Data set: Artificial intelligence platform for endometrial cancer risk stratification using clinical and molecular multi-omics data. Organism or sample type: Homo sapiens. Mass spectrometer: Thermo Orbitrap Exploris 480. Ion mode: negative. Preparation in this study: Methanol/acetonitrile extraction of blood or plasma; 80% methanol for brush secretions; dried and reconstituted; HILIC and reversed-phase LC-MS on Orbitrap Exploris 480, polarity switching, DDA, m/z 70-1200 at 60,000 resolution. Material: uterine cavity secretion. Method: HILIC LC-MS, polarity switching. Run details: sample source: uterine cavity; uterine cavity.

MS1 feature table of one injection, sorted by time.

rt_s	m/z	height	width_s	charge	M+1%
130	190.026	2.6e5	27	-	-
130	189.031	2.4e5	29	-	-
130	128.018	3.2e6	19	-	-
130	126.905	3.1e6	3	-	-
131	85.030	3.1e6	7	-	-
131	117.019	1.3e6	18	-	-
131	149.028	6.1e5	13	-	-
131	101.007	4.8e5	16	-	-
131	83.991	4.6e5	22	-	-
131	369.276	2.9e5	14	-	-
132	99.009	2.7e6	11	-	-
132	159.030	1.2e6	14	-	-
132	802.558	7.0e5	11	-	-
132	173.118	4.7e5	11	-	-
132	105.019	4.0e5	17	-	-
132	174.056	3.9e5	20	-	-
132	95.014	2.4e5	9	-	-
132	790.562	1.6e6	8	-	-
132	498.289	6.3e5	25	1	34
132	483.273	5.8e5	10	-	-
132	508.304	5.2e5	25	-	-
132	205.070	4.4e5	23	-	-
132	361.236	3.7e5	32	-	-
132	206.082	3.3e5	27	-	-
132	375.275	2.9e5	15	-	-
133	126.996	3.2e5	36	-	-
133	114.056	3.1e5	17	-	-
133	480.274	2.7e5	15	-	-
134	126.002	2.3e6	11	-	-
134	158.061	8.2e5	17	-	-
134	177.040	8.0e5	28	-	-
134	141.019	7.2e5	6	-	-
134	788.546	4.1e5	9	1	56
134	142.020	3.0e5	18	-	-
134	268.013	2.9e5	21	-	-
134	504.273	2.6e5	9	-	-
134	204.067	3.5e6	24	-	-
134	253.121	1.3e6	22	-	-
134	169.992	1.0e6	7	-	-
134	791.565	8.2e5	8	-	-
134	506.289	6.0e5	24	-	-
134	71.050	3.7e5	9	-	-
134	300.135	3.2e5	4	-	-
134	728.523	3.1e5	6	-	-
134	389.091	2.4e5	11	-	-
136	790.515	3.4e5	7	-	-
136	172.007	3.1e5	18	-	-
137	850.488	5.3e5	7	1	47
137	119.947	4.9e5	7	-	-
138	766.510	1.7e6	6	1	42
138	196.843	1.2e6	9	-	-
138	278.153	4.0e5	5	-	-
138	177.913	3.9e5	5	-	-
138	210.017	3.4e5	21	-	-
138	286.772	2.7e5	9	-	-
138	88.060	2.5e5	9	-	-
138	331.130	3.7e6	13	1	25
138	716.523	2.1e6	11	1	48
138	293.055	1.9e6	9	-	-
138	714.508	1.3e6	9	1	41
138	469.365	1.1e6	9	1	29
138	198.840	8.0e5	9	-	-
138	447.349	7.2e5	13	-	-
138	764.498	6.2e5	8	1	65
138	298.070	4.9e5	14	-	-
138	371.039	4.8e5	19	-	-
138	266.044	4.4e5	11	-	-
138	232.029	4.4e5	20	-	-
138	389.270	3.5e5	13	-	-
138	866.464	3.4e5	9	1	44
138	166.062	3.0e5	46	-	-
138	196.002	3.0e5	12	-	-
138	216.018	2.9e5	7	-	-
139	593.479	3.7e6	14	-	-
139	445.333	3.5e6	12	1	33
139	595.494	2.2e6	22	1	37
139	591.463	2.1e6	26	1	39
139	519.406	2.0e6	23	-	-
139	491.375	1.6e6	30	1	40
139	573.453	1.5e6	13	1	44
139	539.432	1.1e6	27	1	43
139	796.544	1.1e6	11	1	41
139	575.468	1.0e6	11	1	46
139	493.390	9.5e5	26	1	38
139	276.030	9.2e5	61	-	-
139	437.328	8.0e5	19	-	-
139	857.519	7.7e5	30	-	-
139	223.049	7.0e5	22	-	-
139	198.018	6.7e5	10	-	-
139	369.156	6.3e5	12	-	-
139	185.004	6.0e5	23	-	-
139	589.447	5.7e5	12	-	-
139	591.391	5.7e5	27	1	38
139	567.463	5.5e5	27	-	-
139	320.114	5.4e5	30	-	-
139	545.421	5.2e5	12	-	-
139	353.233	4.8e5	25	-	-
139	547.437	4.7e5	19	1	38
139	511.401	4.6e5	13	-	-
139	495.406	3.8e5	10	-	-
